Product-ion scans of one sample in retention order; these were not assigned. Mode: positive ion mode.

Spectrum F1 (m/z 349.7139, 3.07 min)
70.0665:19 72.0815:6 86.0976:13 112.0878:6 169.1336:6 185.1022:13 194.1183:5 211.1492:11 215.1401:10 253.1667:100 254.1691:17 270.1927:27 299.2166:5 341.2645:7

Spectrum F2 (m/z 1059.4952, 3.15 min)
214.1187:14 428.2139:15 458.1889:50 557.2569:32 602.3143:13 614.2861:11 671.2996:11 800.3428:28 801.3413:13 871.3796:44 872.3767:20 984.4598:36 985.4640:17 1059.4962:100

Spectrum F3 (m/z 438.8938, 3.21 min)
72.0816:7 107.0507:7 120.0788:6 149.0625:5 205.1341:21 206.1181:100 207.1200:9 214.1179:5 220.1322:7 276.2069:9 277.1921:15 294.2172:11 416.2610:5 425.2433:8

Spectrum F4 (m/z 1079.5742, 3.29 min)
173.0903:3 327.1999:4 349.1538:2 432.2412:3 519.2775:9 608.2432:2 622.0284:3 763.3740:4 867.4221:5 868.4122:2 1079.5710:100

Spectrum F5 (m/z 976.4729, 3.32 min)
110.0719:6 209.1054:5 251.1518:6 390.1782:26 391.1802:3 456.2080:4 474.2163:5 503.2638:7 696.3650:6 724.3663:15 725.3618:5 795.4044:11 796.3962:5 976.4738:100

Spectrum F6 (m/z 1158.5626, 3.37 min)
214.1193:14 344.1482:13 428.2148:18 557.2569:36 602.3133:17 656.3237:37 713.3471:15 899.4128:30 900.4073:12 970.4540:35 971.4506:18 1083.5396:36 1084.5266:13 1158.5593:100

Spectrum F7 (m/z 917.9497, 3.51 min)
120.0814:16 147.1153:12 173.0914:21 189.0894:22 237.1245:51 265.1192:45 266.1222:12 386.1965:13 664.3422:15 711.8646:75 712.3567:35 785.3882:17 786.3914:12 917.9539:100

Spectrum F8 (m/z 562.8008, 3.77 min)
70.0659:8 151.0409:6 172.0727:7 183.1506:6 186.1245:5 211.1440:4 214.1196:11 215.1396:100 216.1410:17 217.0818:5 241.0908:4 259.1019:4 370.1387:5 371.1240:3

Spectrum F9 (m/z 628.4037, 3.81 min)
179.0716:18 181.0506:100 182.0533:14 199.1800:8 203.0287:11 215.1401:10 227.1765:11 231.1719:8 271.1447:15 285.1550:14 353.2199:10 453.1004:12 474.1660:8 503.1632:8

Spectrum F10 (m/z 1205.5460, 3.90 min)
120.0807:15 423.2041:19 492.2285:16 510.2342:14 511.2374:11 639.2942:13 657.3032:11 696.3188:15 783.3516:19 829.3559:20 942.4313:29 943.4391:13 1029.4622:13 1205.5492:100

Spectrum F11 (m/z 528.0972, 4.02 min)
230.0875:6 248.0969:6 255.0658:12 266.1083:4 274.0396:20 277.0480:100 278.0499:9 283.0449:15 284.0456:2 293.0180:2 295.0580:3 311.0223:3 329.0353:4

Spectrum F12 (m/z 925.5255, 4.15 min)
129.1014:6 285.1547:6 307.0561:6 372.2024:7 526.3341:5 641.3751:4 812.4510:5 897.5353:4 907.5278:4 908.4985:7 909.5004:4 922.0087:47 923.0154:13 925.5244:100

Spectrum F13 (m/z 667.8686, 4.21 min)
70.0656:6 158.0998:6 183.1505:13 197.1273:5 214.1181:6 229.1550:100 230.1596:6 298.1408:4 371.1127:5 407.2645:7 500.8005:5 549.3243:12 549.8242:10 622.0274:13

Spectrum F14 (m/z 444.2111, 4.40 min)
120.0782:4 193.1244:5 253.0944:5 257.2264:5 315.1726:9 316.1710:4 379.0386:4 396.1983:4 414.2071:6 426.2018:26 427.2049:11 442.2826:4 444.2112:100

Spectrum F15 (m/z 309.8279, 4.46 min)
130.0659:9 142.0650:2 149.0228:5 153.0186:10 159.0904:4 169.0649:4 215.0696:10 216.0729:4 241.1292:2 243.0662:5 271.0604:100 272.0622:16 305.1639:2

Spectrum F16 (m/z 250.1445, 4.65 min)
103.0516:12 120.0812:100 121.0851:23 180.1010:5

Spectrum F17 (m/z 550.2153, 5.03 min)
411.2206:27 412.2231:15 429.2340:39 430.2407:10 447.2454:87 448.2428:18 509.1900:53 510.1882:17 527.2002:100 528.2026:33 529.1994:13 545.2107:25 546.2155:6 547.3240:8

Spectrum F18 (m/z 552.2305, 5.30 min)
395.2277:69 396.2279:15 413.2365:85 414.2401:23 431.2460:36 449.2599:8 493.1928:100 494.1969:34 495.1952:13 511.2041:90 512.2078:29 513.2056:11 529.2156:38 530.2183:8

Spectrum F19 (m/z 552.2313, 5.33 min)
395.2263:65 396.2290:17 413.2371:76 414.2402:24 431.2461:30 432.2508:8 449.2616:8 493.1920:72 494.1940:23 511.2029:100 512.2090:23 529.2136:77 530.2170:26 547.2234:20

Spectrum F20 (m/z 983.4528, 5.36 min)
142.9389:10 357.2780:20 397.2714:100 398.2786:22 511.2047:23 512.2025:9 517.2205:16 529.2170:36 530.2205:9 547.2188:12 787.5172:9 885.4858:93 886.4888:59 887.4788:21

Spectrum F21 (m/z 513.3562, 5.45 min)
180.1036:4 347.1359:3 411.2231:5 413.2645:3 429.2281:11 430.2389:4 431.2547:8 447.2381:9 465.2508:24 466.2565:4 513.3546:100

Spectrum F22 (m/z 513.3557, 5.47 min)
180.1020:6 413.2745:5 429.2321:46 430.2336:5 447.2431:43 448.2525:6 465.2538:100 466.2574:26 483.2719:6 513.3485:20

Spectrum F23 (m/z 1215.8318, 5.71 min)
805.5287:3 819.5126:2 821.5230:6 822.5247:3 823.5388:100 824.5420:52 825.5459:15 826.5464:3 827.5401:2 1215.8290:2

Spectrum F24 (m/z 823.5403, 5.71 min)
357.2827:3 413.2369:10 429.2614:7 431.2480:12 432.2526:3 449.2585:14 467.2708:12 468.2673:3 787.5233:4 805.5269:14 806.5384:8 807.5413:3 821.5240:11 823.5397:100

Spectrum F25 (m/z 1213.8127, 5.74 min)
429.2414:3 435.2501:24 436.2518:5 819.5085:100 820.5115:88 821.5139:28 822.5184:7 823.5066:5 825.5250:23 826.5271:10 837.5175:4 838.5199:4 1210.7883:5 1211.7894:3

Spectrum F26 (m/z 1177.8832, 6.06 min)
339.2690:6 357.2794:100 358.2826:27 359.2858:3 375.2898:20 376.2930:5 393.3000:2 767.5812:3 785.5920:16 786.5954:9 787.5986:2

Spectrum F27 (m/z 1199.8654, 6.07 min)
415.2825:100 416.2859:26 417.2890:4 433.2931:13 434.2964:3 807.5742:21 808.5771:11 809.5804:3

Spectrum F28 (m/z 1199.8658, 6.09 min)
413.2670:17 414.2707:5 415.2828:100 416.2862:27 417.2895:4 433.2932:13 434.2963:3 807.5743:17 808.5775:9 809.5798:2

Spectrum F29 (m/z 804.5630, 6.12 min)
355.2665:2 357.2785:5 410.2601:3 413.2666:100 414.2701:24 415.2804:19 416.2867:3 433.2923:2

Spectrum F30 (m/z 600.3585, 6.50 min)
559.3310:30 560.3376:14 561.3435:4 577.3417:100 578.3454:39 579.3483:9 595.3542:31 596.3574:12 597.3618:6

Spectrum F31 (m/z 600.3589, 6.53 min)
559.3309:29 560.3393:10 561.3453:2 577.3399:100 578.3428:32 579.3505:8 595.3519:38 596.3553:12 597.3571:4

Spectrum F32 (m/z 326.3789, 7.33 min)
186.2231:21 326.3787:100

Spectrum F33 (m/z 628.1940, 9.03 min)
223.0639:48 224.0646:9 225.0447:19 266.9986:15 281.0499:16 285.0104:34 299.0617:32 300.0615:10 341.0180:13 355.0696:100 356.0716:35 357.0679:20 359.0287:19 371.1020:16

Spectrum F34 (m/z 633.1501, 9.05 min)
223.0633:4 224.0652:2 225.0566:4 266.9987:3 287.0059:4 299.0638:3 300.0616:3 355.0706:4 356.0709:5 357.0665:12 358.0705:5 359.0322:3 431.0912:2 633.1489:100

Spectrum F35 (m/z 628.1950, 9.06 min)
73.0475:12 223.0643:43 225.0423:20 266.9976:11 281.0516:17 285.0107:39 286.0117:11 299.0632:37 341.0203:12 355.0690:100 356.0723:40 357.0654:18 359.0273:20 371.1028:22

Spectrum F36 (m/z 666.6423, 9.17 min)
162.9113:5 283.2672:8 309.2758:18 310.2908:5 311.2954:100 312.3001:22 663.4312:5 664.4758:6 664.6186:7 666.6401:17

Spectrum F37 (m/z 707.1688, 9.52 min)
223.0643:4 225.0632:3 281.0530:2 299.0618:3 300.0609:2 301.0606:2 343.0223:3 355.0711:5 356.0690:6 357.0686:7 358.0686:3 360.0315:2 431.0884:2 707.1682:100

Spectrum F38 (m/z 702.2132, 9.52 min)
223.0640:40 266.9988:13 281.0502:19 285.0105:26 297.0800:13 299.0623:43 341.0181:25 355.0709:100 356.0713:39 357.0677:17 359.0278:35 360.0291:13 371.0999:27 429.0878:19

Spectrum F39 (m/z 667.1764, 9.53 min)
149.0455:24 167.0554:22 225.0439:27 239.0952:19 281.0530:18 299.0604:19 311.2957:68 341.0186:64 342.0185:19 355.0710:42 359.0281:100 360.0314:35 361.0273:18 429.0898:32

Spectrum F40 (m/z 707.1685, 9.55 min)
223.0620:4 285.0092:2 287.0060:2 299.0612:4 300.0594:3 301.0593:3 355.0716:5 356.0708:5 357.0684:6 358.0712:2 360.0306:3 361.0237:2 431.0910:3 707.1680:100

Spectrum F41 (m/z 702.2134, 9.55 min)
149.0443:15 223.0648:57 225.0441:16 281.0526:18 285.0112:26 297.0832:16 299.0626:48 341.0161:20 355.0697:100 356.0737:28 357.0694:18 359.0290:32 371.1024:36 429.0887:33

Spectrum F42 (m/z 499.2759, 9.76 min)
496.5811:6 497.2813:7 497.3779:10 499.2737:100

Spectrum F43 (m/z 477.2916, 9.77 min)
80.9493:7 91.0529:6 147.1157:11 177.0137:7 184.8893:9 251.0499:11 252.9984:5 253.0422:100 254.0453:18 309.1057:60 310.1132:22 365.1682:24 366.1739:6 461.2743:5

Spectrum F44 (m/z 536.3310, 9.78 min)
253.0431:32 281.2962:10 282.2799:100 299.3060:15 309.1059:72 310.1077:16 327.1091:5 363.7924:6 365.1679:84 366.1656:12 383.1831:6 421.2301:15 499.2749:41 500.2736:5

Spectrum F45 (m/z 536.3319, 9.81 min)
253.0449:14 281.2948:17 282.2787:100 283.2819:23 299.3036:21 309.1063:27 318.7933:6 336.8053:7 355.0713:6 365.1675:22 366.1741:13 421.2314:6 453.7844:6 499.2785:22

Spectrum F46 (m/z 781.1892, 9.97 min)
223.0638:5 281.0545:3 285.0088:3 299.0624:7 300.0672:4 355.0688:13 356.0709:9 357.0690:13 358.0716:5 361.0259:3 371.0998:7 373.0993:7 431.0865:4 781.1859:100

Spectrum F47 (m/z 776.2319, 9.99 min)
223.0636:30 225.0442:10 281.0529:12 285.0081:19 299.0621:34 300.0630:11 341.0181:19 355.0699:100 356.0699:27 357.0678:17 359.0299:28 371.1018:30 372.1001:11 429.0896:23

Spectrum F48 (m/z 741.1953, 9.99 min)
147.0652:18 149.0450:36 167.0555:24 221.0853:18 225.0440:20 239.0937:28 281.0498:44 299.0617:100 300.0622:20 341.0196:27 355.0703:18 359.0289:51 360.0297:24 415.0368:26

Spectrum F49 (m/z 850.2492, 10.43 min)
223.0650:19 281.0522:15 285.0111:19 297.0804:13 299.0623:33 355.0699:100 356.0695:36 357.0696:19 359.0306:36 360.0280:16 371.1012:49 372.1049:16 429.0883:25 445.1202:19

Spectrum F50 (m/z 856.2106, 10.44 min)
223.0641:9 281.0504:9 299.0656:9 301.0594:8 355.0710:28 356.0720:20 357.0710:36 358.0684:15 359.0313:8 361.0287:8 371.1047:12 373.0989:13 431.0878:10 856.2072:100

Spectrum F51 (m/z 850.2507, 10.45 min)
223.0638:22 281.0518:16 285.0126:13 299.0635:29 341.0203:13 355.0703:100 356.0708:38 357.0681:20 359.0308:27 360.0272:9 371.1012:30 372.1026:14 429.0890:24 445.1157:10

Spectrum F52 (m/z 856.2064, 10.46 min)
223.0644:10 285.0087:11 299.0623:17 300.0643:12 301.0636:13 355.0714:23 356.0701:24 357.0687:39 358.0725:20 359.0290:13 360.0335:9 361.0241:10 373.0978:17 856.2083:100

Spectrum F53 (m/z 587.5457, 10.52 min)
190.9037:5 558.0150:10 586.0399:6 587.5495:100

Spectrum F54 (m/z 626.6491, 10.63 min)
190.9021:9 355.0678:19 393.9750:7 416.9807:5 477.0019:6 478.9920:6 540.0082:9 541.0119:16 542.0035:8 622.0330:5 623.0320:100 623.3806:5 624.0337:61 625.0394:9

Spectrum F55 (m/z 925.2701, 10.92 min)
223.0631:20 281.0524:16 299.0618:27 341.0192:14 355.0708:100 356.0725:30 357.0696:20 359.0282:28 371.1022:41 372.1011:18 373.0984:18 429.0883:35 430.0900:15 431.0875:15

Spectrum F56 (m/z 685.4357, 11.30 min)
685.2804:1 685.4359:100

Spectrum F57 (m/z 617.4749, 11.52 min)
216.9258:3 351.9684:3 373.9641:3 393.9687:3 415.9687:5 455.9862:3 475.9979:7 477.9946:6 540.0026:21 558.0191:6 559.5179:100 560.5204:36 561.5258:9 615.5870:10

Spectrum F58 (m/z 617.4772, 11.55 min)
64.9789:3 223.0683:3 331.9575:3 353.9579:3 393.9709:4 413.9800:3 415.9751:3 477.9854:6 540.0070:11 558.0169:6 559.5175:100 560.5196:36 561.5244:7 615.5789:9

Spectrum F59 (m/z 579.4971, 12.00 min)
578.6627:12 579.3436:9 579.4963:100 579.6749:8

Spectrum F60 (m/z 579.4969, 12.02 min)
216.9204:6 218.9253:7 226.9503:7 576.4415:5 577.3934:8 577.5201:5 579.4954:100

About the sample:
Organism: Acinonyx jubatus
MS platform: maXis
Preparation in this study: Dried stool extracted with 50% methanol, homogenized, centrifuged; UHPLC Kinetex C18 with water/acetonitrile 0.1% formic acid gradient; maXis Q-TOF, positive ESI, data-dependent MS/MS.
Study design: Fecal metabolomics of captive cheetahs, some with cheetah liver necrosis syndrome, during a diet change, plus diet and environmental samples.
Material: feces
Health: healthy
Study: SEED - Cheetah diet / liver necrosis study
